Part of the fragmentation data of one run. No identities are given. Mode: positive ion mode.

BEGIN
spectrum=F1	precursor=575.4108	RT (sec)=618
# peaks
[575.4108, 100], [565.9298, 2], [564.4772, 2], [546.0323, 2], [540.3777, 2], [531.3246, 2]
[514.9778, 2], [501.1917, 2], [487.2896, 2], [487.0787, 2], [482.0054, 2], [464.2478, 2]
[444.1140, 2], [440.8568, 3], [432.8697, 2], [414.5009, 2], [372.1687, 2], [371.1628, 4]
[370.2140, 2], [343.3539, 2], [302.9546, 3], [270.7939, 2], [254.3099, 3], [240.1135, 2]
[180.9926, 2], [173.8011, 2], [166.0826, 2], [142.9827, 2]
END

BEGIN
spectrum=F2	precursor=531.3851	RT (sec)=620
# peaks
[531.3865, 100], [529.6884, 3], [529.4685, 4], [529.3612, 4], [528.2876, 4], [527.5696, 3]
[480.1722, 3], [463.1038, 4], [454.1021, 3], [446.4746, 3], [434.3910, 3], [411.2910, 4]
[387.2637, 4], [356.0791, 5], [349.1910, 4], [337.2191, 4], [311.0661, 5], [281.1826, 3]
[271.8432, 3], [268.1542, 3], [256.9864, 3], [243.1177, 3], [237.9934, 4], [233.1425, 3]
[230.9714, 4], [184.1093, 3], [183.0926, 3], [173.0123, 3]
END

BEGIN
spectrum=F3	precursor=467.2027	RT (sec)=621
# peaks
[467.2029, 23], [449.2307, 6], [379.0938, 7], [369.2383, 6], [357.0821, 13], [355.2137, 6]
[355.0774, 36], [313.0895, 10], [312.0903, 16], [311.0895, 77], [298.3648, 6], [260.9547, 9]
[243.9568, 10], [242.9527, 42], [236.9812, 6], [224.9424, 7], [199.9723, 7], [198.9644, 100]
[188.2180, 6], [183.9068, 6], [169.9109, 7], [158.9258, 6], [150.0116, 6], [148.9312, 6]
[127.0709, 7], [126.9431, 7], [116.9858, 5], [105.0698, 6]
END

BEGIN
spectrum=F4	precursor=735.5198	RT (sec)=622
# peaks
[735.5203, 100], [640.3177, 11], [600.1242, 11], [565.1118, 9], [486.3017, 10], [468.2209, 11]
[467.1982, 21], [429.3065, 19], [395.1169, 9], [355.0762, 8], [332.3050, 10], [321.2579, 8]
[321.0796, 10], [313.2959, 9], [313.1054, 9], [312.2889, 8], [295.2644, 12], [250.2573, 9]
[240.9841, 9], [239.1136, 8], [222.9779, 11], [220.9733, 11], [189.9751, 9], [182.9714, 10]
[177.0228, 8], [174.9997, 14], [145.0871, 9], [131.0184, 10]
END

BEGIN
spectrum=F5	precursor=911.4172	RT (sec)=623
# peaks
[469.2167, 5], [468.2064, 27], [467.2024, 100], [466.1321, 4], [443.8748, 4], [357.0805, 6]
[355.0774, 31], [316.8741, 5], [316.1624, 4], [311.0919, 19], [242.9586, 10], [199.9733, 4]
[198.9644, 6]
END

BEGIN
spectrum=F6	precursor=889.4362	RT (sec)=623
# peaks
[844.0140, 5], [675.0791, 4], [603.3215, 5], [565.1733, 5], [476.1720, 5], [469.1936, 8]
[468.2074, 26], [467.2931, 5], [467.2041, 100], [428.0217, 5], [401.6673, 4], [382.1844, 5]
[357.0747, 5], [356.0876, 5], [355.0804, 22], [314.1061, 4], [311.0862, 9], [296.2779, 5]
[280.9187, 5], [275.1151, 5], [253.1716, 4], [242.9578, 7], [226.9450, 5], [198.9644, 14]
[127.8978, 4]
END

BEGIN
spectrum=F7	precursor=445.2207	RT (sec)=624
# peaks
[443.3278, 100], [442.1069, 6], [425.0990, 6], [403.1805, 7], [402.1740, 7], [365.1570, 8]
[351.2056, 6], [333.0905, 7], [327.6677, 6], [314.9744, 7], [309.7718, 6], [292.3308, 6]
[287.2791, 6], [285.1577, 7], [261.1248, 7], [257.1073, 7], [240.9777, 7], [229.1932, 6]
[221.9831, 7], [220.9722, 7], [202.9561, 20], [183.0116, 6], [173.1142, 5], [138.9818, 7]
[135.1164, 8], [123.0048, 7], [107.0826, 6], [105.9508, 9]
END

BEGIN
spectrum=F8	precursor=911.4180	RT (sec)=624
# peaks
[663.3657, 4], [582.1614, 4], [558.9672, 4], [525.1261, 4], [470.1971, 5], [469.1958, 10]
[468.2757, 4], [468.2088, 27], [467.2018, 100], [465.6681, 4], [458.3101, 4], [443.8915, 6]
[363.0645, 5], [357.0603, 7], [356.0770, 7], [355.7108, 4], [355.0799, 32], [329.1031, 5]
[316.9556, 4], [312.0875, 7], [311.0833, 22], [307.7469, 4], [252.9214, 4], [242.9523, 17]
[224.9435, 5], [199.9592, 6], [198.9628, 15], [175.0996, 5]
END

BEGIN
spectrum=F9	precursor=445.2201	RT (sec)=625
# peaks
[443.3323, 100], [388.0746, 5], [365.8954, 4], [220.9733, 16], [202.9621, 12]
END

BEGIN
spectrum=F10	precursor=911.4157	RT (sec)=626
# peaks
[911.4080, 7], [721.0271, 7], [665.0176, 6], [545.1629, 6], [470.2004, 7], [469.2028, 12]
[468.2046, 30], [467.2949, 8], [467.2015, 100], [409.1733, 5], [403.9363, 5], [396.1856, 5]
[393.9425, 6], [385.6671, 5], [363.6944, 5], [357.1237, 6], [355.0781, 21], [312.0963, 9]
[311.2520, 5], [311.0883, 39], [294.8307, 5], [243.9530, 6], [242.9535, 11], [224.1294, 6]
[223.2066, 5], [214.9380, 5], [198.9661, 15], [124.0601, 6]
END

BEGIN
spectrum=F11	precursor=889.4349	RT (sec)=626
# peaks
[867.5712, 6], [842.5173, 11], [719.0031, 7], [667.9875, 7], [564.0657, 6], [554.0469, 6]
[520.3755, 9], [471.2111, 6], [469.2009, 16], [468.2053, 30], [467.2030, 100], [465.0714, 8]
[453.1776, 7], [444.0762, 7], [396.9505, 7], [356.0723, 13], [355.0834, 13], [338.0674, 6]
[334.9384, 8], [312.0827, 6], [311.0887, 22], [243.9561, 6], [242.9629, 12], [225.2034, 8]
[198.9669, 20], [132.9551, 7], [128.9579, 6], [126.9430, 6]
END

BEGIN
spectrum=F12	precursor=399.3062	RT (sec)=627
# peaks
[399.3044, 100], [387.2556, 6], [384.3354, 10], [382.6789, 5], [382.4103, 6], [377.2122, 9]
[365.1953, 4], [362.2990, 6], [356.2104, 10], [350.2217, 7], [340.2520, 9], [338.1552, 5]
[330.1512, 6], [327.0809, 5], [313.1933, 9], [283.2554, 7], [271.2363, 5], [243.1579, 6]
[230.9776, 11], [219.1839, 7], [176.9852, 6], [140.0586, 7], [131.9609, 9], [123.1197, 11]
[108.9069, 4]
END

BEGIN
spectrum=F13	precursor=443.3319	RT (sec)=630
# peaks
[443.3313, 100], [441.2875, 4], [437.1788, 4], [430.8928, 6], [424.3160, 5], [415.2308, 4]
[401.1652, 6], [400.4241, 5], [397.8593, 5], [391.1154, 6], [386.4024, 4], [381.3681, 5]
[369.1962, 5], [359.0183, 4], [349.8123, 5], [332.3062, 5], [330.2056, 4], [296.0281, 5]
[277.3211, 4], [276.3475, 4], [269.0479, 4], [235.1190, 4], [225.2244, 4], [220.9674, 4]
[202.9640, 10], [184.9880, 5], [136.0830, 6], [120.0801, 4]
END

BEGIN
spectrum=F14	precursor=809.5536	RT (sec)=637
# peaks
[809.5615, 100], [807.7082, 6], [703.8843, 10], [566.1287, 6], [563.3665, 6], [559.8149, 6]
[483.1816, 6], [467.2098, 10], [467.1804, 6], [398.0458, 6], [389.1341, 7], [383.1081, 6]
[375.2940, 6], [362.9244, 6], [357.0862, 6], [345.0673, 5], [339.1405, 6], [331.2371, 7]
[321.1651, 6], [311.0920, 8], [302.9581, 6], [253.1084, 8], [235.0907, 6], [203.0729, 10]
[163.0240, 6], [149.0209, 8], [131.0002, 6], [128.9602, 6]
END

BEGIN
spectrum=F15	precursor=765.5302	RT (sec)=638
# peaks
[765.5301, 100], [745.5927, 2], [740.4875, 3], [721.2305, 2], [702.0955, 2], [643.5045, 3]
[570.9029, 2], [568.1527, 3], [553.0965, 3], [552.2449, 2], [500.5104, 3], [475.2347, 3]
[473.2972, 3], [471.1088, 3], [438.2156, 3], [427.2606, 2], [419.7570, 2], [409.1373, 3]
[374.2768, 2], [372.0123, 3], [369.2535, 3], [292.9712, 3], [234.9145, 3], [225.1318, 2]
[181.0515, 2], [164.9867, 3], [144.1512, 3], [106.9468, 2]
END

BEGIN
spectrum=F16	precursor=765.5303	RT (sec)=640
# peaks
[765.5275, 100], [762.4967, 8], [700.9990, 5], [621.2579, 6], [606.8960, 5], [566.0152, 5]
[565.1111, 7], [478.0243, 7], [475.1696, 6], [467.1858, 5], [461.2851, 6], [446.1129, 5]
[438.1906, 5], [433.2012, 9], [432.7912, 6], [346.1552, 8], [338.9500, 7], [311.3013, 6]
[301.2181, 5], [268.9630, 6], [244.8617, 7], [231.0019, 5], [196.9872, 9], [194.9922, 10]
[184.8852, 6], [163.0241, 6], [128.9693, 5], [128.9490, 5]
END

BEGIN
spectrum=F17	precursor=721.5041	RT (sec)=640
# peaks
[721.5048, 100], [719.4398, 3], [719.3930, 3], [718.5978, 3], [699.7296, 3], [657.4230, 3]
[621.4117, 3], [615.4031, 2], [612.6413, 2], [607.2687, 3], [574.3558, 4], [551.7867, 3]
[485.1436, 2], [484.4468, 3], [483.5098, 3], [451.2774, 3], [434.2664, 4], [400.2010, 2]
[392.8690, 4], [392.2853, 3], [390.1831, 3], [372.1697, 4], [364.2148, 3], [313.2709, 4]
[288.8433, 4], [273.9506, 2], [230.7448, 3], [115.0756, 2]
END

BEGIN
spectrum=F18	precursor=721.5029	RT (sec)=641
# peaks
[721.5071, 100], [671.8360, 2], [650.8920, 2], [626.6970, 2], [610.2496, 3], [605.1910, 2]
[578.2835, 3], [549.3770, 2], [548.1694, 2], [514.3955, 2], [475.8424, 2], [465.2177, 2]
[452.6950, 3], [374.2812, 2], [364.8836, 3], [364.2148, 2], [342.8858, 2], [341.1411, 2]
[320.8656, 3], [288.9178, 3], [286.1302, 2], [282.1044, 2], [278.2466, 2], [267.1805, 2]
[232.1316, 4], [158.9622, 2], [149.0454, 3], [100.0731, 2]
END

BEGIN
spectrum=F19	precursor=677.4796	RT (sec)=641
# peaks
[677.4854, 100], [675.4610, 7], [646.7045, 8], [623.4278, 7], [561.9739, 7], [550.0909, 7]
[532.6516, 7], [473.1674, 7], [461.1911, 8], [390.1949, 8], [387.1618, 9], [369.9040, 7]
[363.1748, 7], [361.7917, 8], [359.7843, 8], [353.2791, 7], [351.1985, 8], [350.3858, 9]
[350.2593, 8], [340.2154, 7], [311.2802, 9], [231.1380, 7], [229.0157, 7], [215.0578, 7]
[164.0779, 7], [158.9659, 8], [150.0457, 10], [100.9371, 7]
END

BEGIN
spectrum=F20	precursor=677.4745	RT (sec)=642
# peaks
[677.4810, 100], [675.4763, 2], [675.1318, 3], [668.0449, 2], [633.3967, 2], [596.0991, 2]
[575.5637, 3], [575.2581, 2], [545.4889, 3], [504.4055, 3], [438.2326, 3], [426.2823, 2]
[379.3397, 2], [378.3396, 2], [371.2913, 3], [369.2959, 2], [360.2754, 2], [359.7845, 2]
[359.2562, 2], [350.8742, 2], [350.2854, 4], [341.2664, 4], [332.0747, 2], [321.2331, 2]
[300.1933, 3], [259.9013, 3], [200.9515, 3], [175.0314, 2]
END

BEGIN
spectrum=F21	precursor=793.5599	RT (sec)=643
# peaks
[793.5653, 100], [774.1155, 8], [768.4003, 7], [767.6005, 10], [723.4617, 9], [722.5118, 9]
[720.4509, 8], [719.8367, 8], [666.8520, 7], [513.2814, 8], [495.2083, 8], [445.1679, 8]
[428.0635, 7], [410.2697, 7], [378.3233, 8], [348.2508, 9], [339.0602, 7], [295.1899, 7]
[275.1149, 9], [262.9230, 10], [259.0485, 10], [253.8755, 9], [242.9564, 8], [242.9347, 9]
[226.9579, 10], [196.9343, 9], [167.0667, 9], [158.9660, 8]
END

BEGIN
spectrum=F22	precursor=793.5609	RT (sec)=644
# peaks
[793.5605, 100], [773.7722, 6], [756.9565, 7], [688.7176, 8], [668.8939, 8], [567.2402, 9]
[503.2440, 6], [467.5131, 7], [463.2025, 8], [441.2041, 9], [430.3189, 6], [401.3174, 7]
[385.8864, 8], [385.1830, 8], [378.2188, 7], [333.1563, 9], [331.2084, 8], [322.2613, 8]
[314.8336, 7], [313.0316, 7], [308.2014, 7], [236.9323, 9], [220.9350, 9], [218.9338, 6]
[196.0833, 11], [189.0080, 7], [168.0969, 8], [158.9626, 9]
END

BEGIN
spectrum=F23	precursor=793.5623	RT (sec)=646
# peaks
[793.5632, 100], [791.6903, 9], [775.6442, 8], [715.7783, 9], [706.2679, 9], [539.0463, 10]
[468.2921, 9], [468.1715, 8], [463.1422, 9], [459.3763, 9], [454.1910, 12], [445.2978, 9]
[395.2747, 8], [383.1035, 10], [358.8976, 8], [334.2214, 11], [315.1831, 8], [283.1182, 13]
[252.8837, 8], [246.1871, 11], [240.2339, 8], [226.9512, 7], [225.1288, 8], [212.0706, 8]
[200.9570, 8], [185.0855, 11], [167.1026, 9], [158.9734, 9]
END

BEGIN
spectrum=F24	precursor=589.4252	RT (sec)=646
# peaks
[589.4272, 100], [587.0609, 4], [574.3792, 5], [555.8570, 12], [524.1328, 5], [471.3637, 4]
[448.9634, 4], [443.2589, 6], [441.3084, 6], [439.9882, 4], [411.3586, 6], [406.3602, 5]
[370.6776, 5], [345.9183, 5], [331.3459, 4], [330.1550, 5], [320.8692, 5], [286.6927, 5]
[275.1676, 4], [256.1032, 4], [252.8710, 4], [226.0585, 5], [204.0754, 6], [184.8856, 6]
[163.0749, 6], [162.9402, 5], [133.0906, 7], [126.9498, 5]
END

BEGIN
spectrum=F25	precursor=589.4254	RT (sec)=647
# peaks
[589.4242, 100], [585.7018, 4], [557.7686, 4], [555.3651, 4], [550.6560, 4], [506.8668, 3]
[499.4291, 4], [487.0482, 6], [466.8978, 3], [460.2940, 5], [447.1057, 4], [431.3474, 5]
[386.1482, 5], [385.1780, 4], [359.6560, 3], [355.0620, 3], [353.0285, 3], [351.2134, 4]
[296.8506, 3], [296.1309, 4], [285.0102, 5], [266.9659, 3], [257.1044, 3], [225.1557, 4]
[215.0811, 3], [185.0828, 6], [165.1274, 4], [129.9885, 4]
END

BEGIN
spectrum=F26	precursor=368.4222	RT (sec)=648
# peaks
[368.4239, 100], [366.4024, 8], [365.9644, 8], [326.6854, 6], [323.6670, 7], [323.1301, 7]
[313.2007, 24], [311.1856, 9], [292.0659, 8], [285.0977, 6], [260.1035, 8], [242.1474, 9]
[240.1569, 10], [233.0910, 8], [221.1688, 7], [215.0958, 7], [204.0187, 9], [188.1034, 11]
[181.0356, 7], [178.8463, 10], [165.1428, 7], [160.9849, 16], [153.9621, 8], [149.0018, 14]
[131.0048, 9], [115.0052, 13], [113.0775, 6], [112.9865, 7]
END

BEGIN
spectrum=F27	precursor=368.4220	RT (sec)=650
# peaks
[368.4236, 100], [366.2692, 11], [352.3934, 4], [345.8298, 5], [342.9304, 5], [331.1397, 10]
[329.2374, 7], [313.1304, 9], [288.2897, 6], [270.8664, 8], [235.1253, 7], [221.1518, 7]
[212.1810, 5], [192.1431, 4], [176.9642, 7], [149.0164, 5], [116.1157, 7], [97.1031, 7]
END

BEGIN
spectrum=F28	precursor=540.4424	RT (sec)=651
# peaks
[538.2846, 100], [537.2369, 80], [530.2294, 80], [498.1848, 70], [484.0050, 72], [457.3102, 72]
[437.2916, 86], [394.4529, 78], [368.0425, 90], [359.7883, 68], [331.1541, 88], [329.2482, 86]
[327.2037, 70], [322.0685, 74], [285.2423, 78], [283.2692, 72], [232.9725, 80], [230.9113, 76]
[230.1528, 74], [218.0042, 72], [194.8840, 80], [184.8826, 96], [177.1125, 74], [158.9612, 98]
[153.0202, 72], [118.1556, 88], [113.1262, 90], [113.0796, 88]
END

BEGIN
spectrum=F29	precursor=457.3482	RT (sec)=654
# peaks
[457.3486, 100], [455.3160, 3], [440.8405, 4], [425.9167, 3], [422.7352, 3], [420.8059, 3]
[419.3536, 3], [417.2085, 3], [415.2576, 4], [397.2405, 4], [387.2873, 5], [377.7969, 3]
[371.6633, 4], [359.8222, 4], [330.8680, 3], [305.8613, 3], [288.8841, 4], [248.1492, 4]
[243.2377, 7], [237.8400, 4], [233.1578, 4], [215.1279, 5], [189.1613, 4], [185.8880, 3]
[184.8934, 3], [176.1496, 3], [158.9585, 4], [120.9870, 4]
END

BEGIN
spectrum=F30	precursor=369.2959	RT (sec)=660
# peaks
[369.2969, 100], [367.2715, 10], [348.8716, 10], [339.1410, 9], [331.2919, 8], [327.2362, 8]
[327.1498, 7], [326.1354, 7], [323.2627, 11], [317.1938, 9], [299.1859, 8], [285.9689, 11]
[283.1219, 10], [282.2853, 7], [276.1361, 8], [271.2892, 12], [269.8781, 8], [233.1337, 13]
[216.9242, 9], [213.1331, 10], [212.1376, 15], [204.0899, 10], [193.1293, 12], [187.0595, 13]
[185.1236, 9], [175.9622, 11], [169.1907, 8], [154.1524, 11]
END

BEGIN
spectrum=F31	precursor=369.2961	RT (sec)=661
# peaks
[369.2968, 100], [343.2474, 4], [317.2043, 4], [281.1775, 3], [235.1161, 4], [227.1883, 4]
[226.1126, 4], [222.1407, 4], [211.1270, 5], [201.0672, 4], [201.0051, 4], [196.9902, 3]
[185.1358, 6], [184.8962, 5], [183.1224, 4], [173.1433, 4], [154.1919, 5], [151.0667, 4]
[141.9257, 4], [135.0819, 7], [133.0999, 3], [132.9598, 3], [120.0453, 4], [116.9677, 4]
[114.9498, 3], [113.9639, 3], [101.9777, 3], [98.9594, 5]
END

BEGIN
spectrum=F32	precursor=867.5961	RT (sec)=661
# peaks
[867.6074, 100], [862.6784, 5], [850.7535, 5], [849.7908, 5], [765.4516, 7], [734.9850, 7]
[734.3592, 5], [723.2798, 6], [686.9117, 6], [645.7842, 6], [635.1061, 6], [493.1643, 5]
[489.1152, 6], [485.1353, 6], [473.3063, 6], [453.1867, 9], [453.1528, 7], [425.3255, 5]
[425.1772, 5], [388.7930, 7], [387.2013, 7], [385.1690, 9], [376.2976, 6], [341.3216, 5]
[320.8664, 6], [226.9487, 6], [158.9635, 6], [132.9897, 8]
END

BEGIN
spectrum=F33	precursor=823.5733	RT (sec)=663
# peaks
[823.5729, 100], [822.0258, 5], [821.4153, 8], [799.6120, 6], [787.0493, 5], [785.4755, 5]
[777.2527, 8], [682.5210, 5], [565.4095, 5], [564.1891, 5], [560.7056, 5], [554.2207, 5]
[536.8768, 5], [529.1839, 5], [489.3086, 6], [485.5735, 5], [476.1638, 6], [468.9256, 6]
[453.2373, 5], [451.1803, 5], [429.1635, 7], [425.2801, 5], [422.1787, 6], [329.9887, 5]
[309.0720, 5], [241.9306, 6], [195.0812, 5], [135.0032, 5]
END

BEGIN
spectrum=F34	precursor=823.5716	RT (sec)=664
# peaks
[823.5753, 100], [820.3901, 5], [807.2501, 5], [783.4682, 5], [760.0364, 5], [752.6852, 6]
[691.2526, 5], [669.9078, 6], [657.0146, 5], [645.2525, 5], [617.2461, 6], [571.8210, 4]
[529.1844, 5], [520.4983, 5], [509.2353, 5], [470.1976, 5], [447.2612, 5], [413.2781, 6]
[399.1783, 6], [372.9803, 5], [325.2657, 5], [265.9489, 5], [240.1197, 6], [239.9655, 5]
[211.0921, 7], [165.9955, 6], [158.9633, 5], [97.1010, 4]
END

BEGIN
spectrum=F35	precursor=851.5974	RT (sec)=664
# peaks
[851.5985, 100], [832.9377, 9], [808.9776, 11], [807.9945, 53], [734.7036, 9], [694.0288, 12]
[675.9876, 15], [655.9583, 10], [598.8132, 10], [578.1445, 9], [524.9578, 9], [520.1760, 9]
[505.1966, 9], [463.9177, 10], [398.2802, 9], [378.9077, 9], [366.1925, 10], [352.9947, 11]
[346.8072, 12], [317.9417, 10], [266.9073, 10], [253.9007, 9], [226.9497, 9], [209.0871, 9]
[175.9884, 10], [165.0583, 8], [152.9954, 10], [146.8448, 9]
END

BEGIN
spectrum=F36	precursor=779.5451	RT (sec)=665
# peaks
[779.5456, 100], [752.5107, 7], [722.8832, 6], [703.2140, 5], [694.0062, 8], [657.3618, 5]
[561.9739, 5], [532.4265, 7], [531.1092, 7], [521.1616, 5], [503.3017, 6], [453.1482, 6]
[431.1738, 6], [385.1767, 6], [375.9884, 6], [345.1451, 6], [329.9742, 5], [310.1926, 7]
[286.0493, 5], [258.8370, 6], [234.9115, 5], [229.9262, 6], [227.9417, 6], [226.9522, 5]
[190.9199, 5], [184.8852, 5], [158.9584, 6], [118.9421, 6]
END

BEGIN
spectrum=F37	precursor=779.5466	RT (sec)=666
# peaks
[779.5444, 100], [776.2211, 3], [767.0269, 4], [765.7542, 3], [759.7188, 3], [733.6094, 3]
[728.4165, 3], [681.5283, 3], [651.9946, 3], [509.2042, 3], [489.2269, 3], [467.9779, 4]
[449.9468, 3], [443.2130, 3], [415.2553, 3], [412.0129, 3], [390.9464, 3], [377.1898, 3]
[371.1531, 3], [359.0298, 3], [309.1245, 3], [301.2101, 5], [298.8911, 3], [277.9550, 3]
[253.0801, 3], [226.9598, 3], [158.9584, 5], [133.0883, 4]
END

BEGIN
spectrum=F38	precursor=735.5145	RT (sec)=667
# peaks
[735.5194, 100], [733.5231, 11], [698.4985, 9], [694.4173, 8], [679.0728, 7], [664.6334, 8]
[630.7496, 7], [601.3489, 7], [543.8213, 6], [512.9161, 6], [469.9261, 6], [469.2619, 7]
[467.0742, 10], [429.1183, 8], [417.8713, 10], [386.1679, 10], [385.1863, 10], [367.1303, 9]
[325.2695, 8], [315.1868, 7], [226.9494, 15], [226.8673, 8], [205.0804, 10], [175.0235, 12]
[168.9576, 10], [166.0853, 10], [158.9609, 6], [96.8894, 13]
END

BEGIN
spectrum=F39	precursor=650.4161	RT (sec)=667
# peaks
[650.4215, 100], [648.4116, 12], [647.8947, 15], [647.4609, 22], [647.3781, 13], [646.7300, 14]
[571.2980, 13], [565.1067, 13], [561.3987, 15], [512.2313, 14], [433.2014, 16], [400.9900, 14]
[384.2226, 15], [383.2284, 12], [360.8838, 19], [329.2400, 14], [324.3154, 16], [309.8914, 12]
[274.1649, 14], [255.1551, 16], [242.9315, 12], [237.1560, 11], [233.1031, 12], [226.9492, 17]
[221.2309, 19], [191.0658, 16], [158.9685, 14], [122.0093, 13]
END

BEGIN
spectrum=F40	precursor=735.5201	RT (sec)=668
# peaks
[735.5216, 100], [729.5612, 3], [726.4626, 3], [722.4609, 3], [696.0075, 3], [662.6440, 3]
[650.3796, 3], [557.4821, 4], [498.4424, 3], [495.2659, 3], [494.3494, 3], [479.2177, 3]
[472.2589, 4], [456.8419, 3], [455.2948, 3], [448.9468, 3], [424.1891, 3], [400.2570, 4]
[394.8125, 5], [387.1855, 5], [385.1712, 3], [377.3290, 3], [302.2105, 3], [233.7995, 4]
[226.9546, 4], [205.1203, 3], [176.9695, 4], [159.0789, 5]
END

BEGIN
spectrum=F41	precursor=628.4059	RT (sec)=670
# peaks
[628.4090, 100], [626.4780, 14], [626.3984, 10], [625.3951, 13], [615.4133, 15], [606.7247, 10]
[563.3763, 11], [399.2860, 10], [394.1168, 11], [390.8323, 13], [351.3515, 13], [312.9435, 13]
[303.2355, 10], [293.2065, 12], [279.1837, 12], [250.8906, 11], [247.0530, 11], [232.8874, 10]
[227.0202, 12], [226.9447, 11], [220.9409, 10], [200.9571, 11], [193.0185, 15], [171.0102, 10]
[157.1019, 13], [152.9980, 10], [143.0185, 11], [98.0566, 10]
END

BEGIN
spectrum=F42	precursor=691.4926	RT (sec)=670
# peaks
[691.4937, 100], [689.9716, 8], [689.3130, 8], [689.0466, 9], [688.4459, 14], [614.0859, 10]
[609.4093, 10], [498.0780, 10], [483.3394, 10], [420.9201, 9], [386.1913, 11], [385.1555, 11]
[381.2283, 12], [368.2638, 12], [364.1846, 9], [352.0234, 9], [337.2631, 8], [331.3170, 9]
[309.1385, 9], [308.8062, 9], [285.0136, 9], [279.1870, 8], [247.0186, 10], [238.9709, 9]
[226.9543, 8], [221.0622, 12], [185.8472, 10], [129.9840, 11]
END

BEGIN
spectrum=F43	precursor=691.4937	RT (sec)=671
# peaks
[691.4970, 100], [671.9702, 3], [551.6606, 3], [393.2146, 3], [359.7616, 3], [357.2067, 3]
[349.1612, 3], [341.3654, 3], [332.2994, 4], [331.3049, 4], [329.9706, 3], [321.1866, 3]
[319.2206, 3], [313.2920, 3], [295.0598, 3], [267.0634, 3], [265.9847, 3], [265.0182, 3]
[239.9687, 3], [234.9023, 3], [224.0670, 3], [216.9269, 3], [191.0079, 3], [154.9737, 3]
[150.9369, 3], [128.8520, 3], [123.9693, 3], [115.0778, 2]
END

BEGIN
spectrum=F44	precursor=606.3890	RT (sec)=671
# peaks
[606.3939, 100], [603.8844, 7], [603.6790, 6], [603.4287, 4], [603.3986, 6], [601.4750, 5]
[565.0970, 5], [551.3007, 5], [549.4376, 3], [385.1828, 4], [376.9539, 5], [356.1016, 7]
[333.1889, 6], [331.9077, 5], [322.9797, 4], [319.9429, 5], [309.1804, 5], [293.1382, 6]
[287.1849, 3], [238.9339, 4], [230.9777, 5], [226.9492, 5], [215.1483, 4], [214.9906, 6]
[202.0787, 9], [184.9014, 5], [164.9842, 5], [163.1054, 6]
END

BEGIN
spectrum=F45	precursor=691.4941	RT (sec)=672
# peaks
[691.4971, 100], [670.6965, 3], [662.6234, 3], [661.1384, 3], [606.3948, 3], [601.4025, 3]
[504.7451, 3], [485.3849, 3], [451.2776, 3], [377.2747, 3], [368.2599, 3], [366.7681, 3]
[353.1683, 3], [350.2776, 3], [331.3013, 4], [315.1550, 3], [259.0068, 3], [240.7340, 3]
[236.8434, 3], [226.9557, 3], [207.0059, 3], [201.0784, 3], [200.9570, 4], [174.9734, 3]
[169.0370, 3], [148.1066, 3], [138.0076, 3], [121.0066, 3]
END

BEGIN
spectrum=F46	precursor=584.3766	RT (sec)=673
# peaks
[584.3796, 100], [582.3878, 5], [550.2965, 5], [517.2389, 5], [474.2851, 6], [439.3039, 4]
[422.3382, 6], [406.9062, 6], [396.0988, 8], [385.1754, 6], [351.2881, 6], [340.1935, 5]
[333.1817, 5], [301.2078, 5], [285.1883, 5], [284.1943, 8], [281.1259, 7], [277.0064, 5]
[266.0074, 8], [256.1384, 8], [255.7690, 7], [252.8774, 4], [245.8625, 5], [228.9555, 6]
[221.0917, 5], [173.0175, 7], [160.1198, 5], [131.0731, 7]
END

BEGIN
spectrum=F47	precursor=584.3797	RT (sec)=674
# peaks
[584.3800, 100], [582.3832, 6], [549.3586, 11], [541.3317, 7], [498.2379, 6], [483.3613, 8]
[463.2585, 6], [449.1745, 6], [440.2890, 6], [417.4483, 8], [385.1678, 6], [378.8034, 7]
[350.2183, 7], [333.3671, 7], [321.9184, 7], [305.2490, 7], [288.8773, 6], [284.2783, 5]
[268.1738, 9], [244.1242, 6], [242.9409, 7], [232.1472, 8], [198.8662, 6], [187.0730, 8]
[181.0918, 9], [169.0456, 7], [139.0735, 8], [121.0680, 6]
END

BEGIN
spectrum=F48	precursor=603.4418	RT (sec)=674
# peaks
[603.4471, 100], [601.5582, 11], [601.3782, 11], [587.8088, 11], [569.9573, 21], [565.1351, 11]
[560.5690, 13], [534.1641, 11], [531.8620, 14], [496.9593, 11], [491.9671, 11], [474.1335, 11]
[444.2738, 13], [435.2710, 12], [396.3088, 12], [296.9159, 11], [286.2953, 12], [275.1545, 12]
[251.8689, 14], [230.0471, 11], [228.9978, 17], [212.9876, 12], [200.9543, 17], [182.9903, 14]
[182.0036, 16], [180.9686, 12], [179.0030, 21], [144.0745, 19]
END

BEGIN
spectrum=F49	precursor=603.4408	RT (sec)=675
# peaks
[603.4429, 100], [601.4954, 5], [600.5634, 7], [597.9130, 5], [569.1593, 7], [559.1375, 7]
[542.4437, 5], [475.1829, 5], [467.3022, 5], [456.1063, 5], [432.6631, 6], [429.2049, 5]
[385.1829, 5], [378.7453, 6], [332.9311, 5], [325.1188, 5], [321.2581, 5], [284.8524, 5]
[252.1469, 5], [237.0120, 6], [213.0088, 6], [200.9881, 5], [198.9897, 5], [194.9896, 6]
[181.0222, 7], [178.9992, 5], [164.9868, 5], [128.9536, 7]
END

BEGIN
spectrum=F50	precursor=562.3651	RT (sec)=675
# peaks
[562.3702, 100], [560.4287, 19], [560.3929, 8], [559.4144, 13], [559.2928, 7], [552.3389, 8]
[542.6199, 8], [536.5634, 7], [526.2769, 6], [473.2975, 6], [447.2952, 7], [435.2439, 11]
[409.2664, 6], [397.3000, 8], [365.7968, 8], [363.0043, 7], [300.2139, 7], [280.1790, 7]
[233.0453, 7], [226.9573, 14], [220.9350, 8], [205.0604, 6], [184.8907, 6], [170.9764, 7]
[158.9624, 8], [107.8648, 7]
END

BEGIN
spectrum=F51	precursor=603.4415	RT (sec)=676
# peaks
[603.4430, 100], [601.7882, 2], [545.7724, 2], [545.3675, 2], [536.2980, 2], [532.4680, 2]
[531.6371, 2], [469.5250, 2], [456.7143, 2], [435.9647, 2], [434.2045, 2], [427.3473, 2]
[393.2085, 2], [351.1800, 2], [348.2470, 2], [347.9388, 2], [341.3987, 2], [328.9375, 2]
[273.1377, 2], [265.0767, 2], [261.1799, 2], [228.9978, 2], [215.9929, 2], [213.0025, 2]
[197.0069, 2], [184.1094, 2], [144.9458, 2], [116.1521, 2]
END

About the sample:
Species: Psychotria acuminata
Acquired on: impact
Preparation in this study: Plant extracts analysed at 10x, 20x or 100x dilution by LC-MS/MS on a Bruker impact QTOF.
Sample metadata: material: plant extract; dose: 100x dilution
Data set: Psychotria Plant Extracts
